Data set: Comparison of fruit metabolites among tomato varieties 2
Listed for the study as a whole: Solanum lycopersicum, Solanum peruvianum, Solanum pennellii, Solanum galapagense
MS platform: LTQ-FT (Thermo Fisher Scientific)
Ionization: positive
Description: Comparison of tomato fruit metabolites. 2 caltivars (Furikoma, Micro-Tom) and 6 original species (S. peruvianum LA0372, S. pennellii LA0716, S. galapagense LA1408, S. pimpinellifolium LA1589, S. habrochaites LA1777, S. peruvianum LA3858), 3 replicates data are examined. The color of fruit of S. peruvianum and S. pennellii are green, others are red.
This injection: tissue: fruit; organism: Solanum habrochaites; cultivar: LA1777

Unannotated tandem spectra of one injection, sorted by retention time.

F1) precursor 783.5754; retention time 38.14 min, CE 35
283.035:8 305.230:28 319.290:24 333.007:45 366.735:31 443.290:5 471.158:42 502.493:100 503.227:24 521.236:24 548.440:22 557.358:27 571.176:9 599.837:14 600.531:9 637.582:17 643.159:23 646.350:93 679.186:16 751.510:17 756.456:12 765.362:21

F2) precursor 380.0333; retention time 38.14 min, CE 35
311.927:100

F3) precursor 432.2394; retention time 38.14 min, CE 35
165.196:38 205.153:7 207.076:3 247.912:3 249.864:5 251.906:5 257.312:6 340.964:6 341.735:27 357.188:2 387.312:9 396.834:18 404.837:14 406.265:3 414.096:8 415.148:100 421.874:45

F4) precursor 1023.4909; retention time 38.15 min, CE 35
553.800:5 626.691:5 650.468:14 696.967:7 712.644:3 713.247:5 731.765:22 743.502:13 779.089:7 790.941:28 855.514:5 857.367:5 865.749:6 882.255:19 925.675:28 934.575:10 937.389:100 1005.783:40

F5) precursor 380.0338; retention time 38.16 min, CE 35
311.910:100

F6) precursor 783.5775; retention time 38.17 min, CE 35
371.382:6 400.872:8 428.242:6 446.982:3 501.807:28 502.486:27 503.447:100 513.208:7 520.117:9 521.373:54 553.382:40 573.357:13 590.667:11 599.874:32 610.599:21 642.557:9 649.612:10 722.013:12 724.273:6 737.545:5 760.727:9 762.635:7 766.142:10

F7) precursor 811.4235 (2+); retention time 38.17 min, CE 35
308.149:2 421.336:1 439.305:1 456.314:2 457.353:1 538.223:2 539.389:1 609.211:1 666.204:10 667.075:5 671.668:1 680.242:40 680.969:13 722.831:10 723.604:4 727.950:4 728.850:1 736.940:100 737.893:4 780.186:1 788.532:17 793.639:9 794.519:1 802.203:3 994.461:2 995.443:3 996.515:1 1065.490:3 1066.420:5 1067.414:2 1164.445:7 1165.540:18 1166.521:4 1221.408:1 1222.541:6 1223.543:2

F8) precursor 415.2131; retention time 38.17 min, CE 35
117.135:3 119.113:100 127.088:7 133.047:17 145.128:3 151.100:8 187.151:2 217.063:3 240.052:4 241.266:2 247.123:21 251.211:3 254.276:6 255.010:3 258.947:8 275.138:3 277.038:14 279.214:5 283.737:2 295.184:30 297.278:2 346.035:2 347.011:7 365.404:2 378.172:4 379.069:2 383.890:3 388.011:2 392.278:2 396.186:21 397.264:7 399.836:11 403.032:4 404.022:7 404.815:2 406.754:16

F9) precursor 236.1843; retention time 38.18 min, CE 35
86.086:100 87.099:61

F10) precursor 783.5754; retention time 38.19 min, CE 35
274.812:5 503.004:48 503.684:100 520.253:40 521.434:16 548.360:11 554.349:79 557.392:10 600.616:28 603.279:28 616.361:5 657.399:6 698.774:9 708.550:23 739.473:13 741.481:9

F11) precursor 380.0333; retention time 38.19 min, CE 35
311.959:100

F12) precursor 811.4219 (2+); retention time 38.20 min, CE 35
308.194:3 421.137:1 439.091:2 538.305:2 666.193:14 667.053:4 671.533:2 680.243:50 680.907:19 682.595:2 691.338:1 713.875:1 722.837:12 723.452:5 727.991:5 736.756:100 737.489:33 753.068:1 788.538:24 789.474:2 793.647:12 794.992:2 802.023:4 994.304:2 995.422:4 1065.616:4 1066.463:8 1067.553:2 1164.525:9 1165.498:19 1166.518:7 1167.599:1 1221.532:2 1222.509:7 1223.474:3 1359.594:1

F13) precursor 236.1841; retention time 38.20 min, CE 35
86.076:100 87.088:55

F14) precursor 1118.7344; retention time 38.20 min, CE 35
449.350:100 486.394:75 609.608:44 700.106:8 768.334:16 938.470:25 1074.680:29 1100.705:76

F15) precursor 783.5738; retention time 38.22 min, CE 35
316.141:5 347.900:29 425.369:20 500.352:8 502.481:46 503.279:100 504.114:3 505.136:5 508.924:3 520.299:29 521.529:25 522.393:3 525.432:5 554.423:30 576.894:11 598.059:13 600.310:9 601.580:14 638.549:10 669.237:7 692.321:7 699.173:3 751.510:5

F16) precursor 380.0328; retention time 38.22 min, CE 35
311.902:100

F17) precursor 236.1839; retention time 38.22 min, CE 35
86.100:100 87.094:66

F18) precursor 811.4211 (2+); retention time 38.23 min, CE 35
308.097:3 421.269:1 439.286:1 456.232:2 533.824:1 538.218:2 539.323:2 609.347:1 666.158:10 667.074:4 671.503:2 680.261:48 680.984:14 722.975:15 727.782:4 728.588:3 736.448:19 737.169:100 779.769:1 788.524:21 793.618:8 794.429:2 801.963:4 994.366:2 995.400:4 1065.287:4 1066.440:7 1137.521:1 1164.503:7 1165.512:16 1166.586:4 1182.796:1 1221.479:2 1222.481:7 1223.503:2 1359.533:1

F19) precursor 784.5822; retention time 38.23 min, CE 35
270.330:9 345.822:10 356.202:13 368.298:20 369.126:10 404.081:6 436.987:6 455.555:30 503.376:63 504.219:10 510.195:10 521.051:25 522.203:55 540.715:11 572.427:26 599.295:100 601.473:96 604.484:19 606.377:8 610.029:10 622.561:27 640.492:11 643.504:10 684.321:39 696.154:22 698.523:16 701.375:6 728.316:19 752.581:28 756.614:6 765.962:11 766.588:24

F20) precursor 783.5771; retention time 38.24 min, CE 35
320.161:12 443.422:11 502.304:46 503.474:100 520.051:19 520.730:4 521.628:18 561.591:14 599.248:7 607.588:12 624.172:10 642.270:10 656.919:14 709.109:4 765.289:6

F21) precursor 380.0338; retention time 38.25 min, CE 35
311.963:100

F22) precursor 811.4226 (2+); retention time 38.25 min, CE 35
308.267:2 439.213:1 456.202:1 538.106:1 666.320:10 667.052:3 680.009:17 680.621:36 683.103:1 722.542:4 723.172:9 727.774:3 728.472:3 736.905:100 737.892:3 780.515:1 788.268:11 788.875:7 789.567:1 793.319:6 794.029:5 802.071:2 994.479:2 995.477:3 1065.528:4 1066.475:5 1067.467:2 1164.483:6 1165.550:13 1166.564:4 1221.705:3 1222.543:5 1223.532:2 1359.726:1

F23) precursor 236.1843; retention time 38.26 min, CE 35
86.118:100 87.179:53

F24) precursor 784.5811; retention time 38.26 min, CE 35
348.386:5 481.211:8 502.498:45 503.357:100 504.322:79 513.671:4 519.964:14 521.303:27 522.183:17 523.288:6 553.478:60 556.268:22 575.304:7 584.329:19 591.296:10 599.256:100 610.573:10 630.026:9 643.418:13 671.203:5 701.406:23 725.178:6 766.245:20

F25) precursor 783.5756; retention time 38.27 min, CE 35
317.107:47 453.714:90 502.458:100 503.425:45 520.388:35 521.353:26 523.338:62 537.945:49 600.114:59 644.427:34 681.732:24 733.163:25

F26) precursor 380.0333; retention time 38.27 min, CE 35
311.965:100

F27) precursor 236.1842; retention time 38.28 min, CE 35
86.094:100 87.075:58

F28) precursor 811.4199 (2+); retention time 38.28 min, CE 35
308.251:3 309.213:1 421.343:2 439.309:2 456.253:2 457.229:1 538.305:2 657.669:2 665.720:3 666.434:12 671.258:2 680.245:52 680.956:13 722.968:18 727.954:5 736.766:100 737.480:33 780.091:2 788.432:20 789.571:3 793.657:8 794.562:2 802.110:4 994.434:2 995.399:4 1065.296:4 1066.434:7 1067.403:2 1137.450:1 1164.477:8 1165.566:19 1166.547:6 1221.609:3 1222.505:8 1223.498:4 1359.827:1

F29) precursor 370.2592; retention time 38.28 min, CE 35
147.177:1 151.152:2 166.108:2 168.218:1 171.159:1 178.210:1 184.212:1 194.190:2 196.094:2 204.247:1 210.229:2 212.218:2 222.174:6 223.179:1 224.266:2 226.256:4 231.250:2 234.212:1 238.234:2 241.288:7 252.218:1 258.181:5 259.313:65 264.257:5 275.275:1 277.262:100 282.186:63 293.339:9 294.317:64 300.320:13 310.238:5 318.324:41 325.378:2 328.270:7 336.299:51 352.226:9

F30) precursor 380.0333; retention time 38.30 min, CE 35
311.927:100
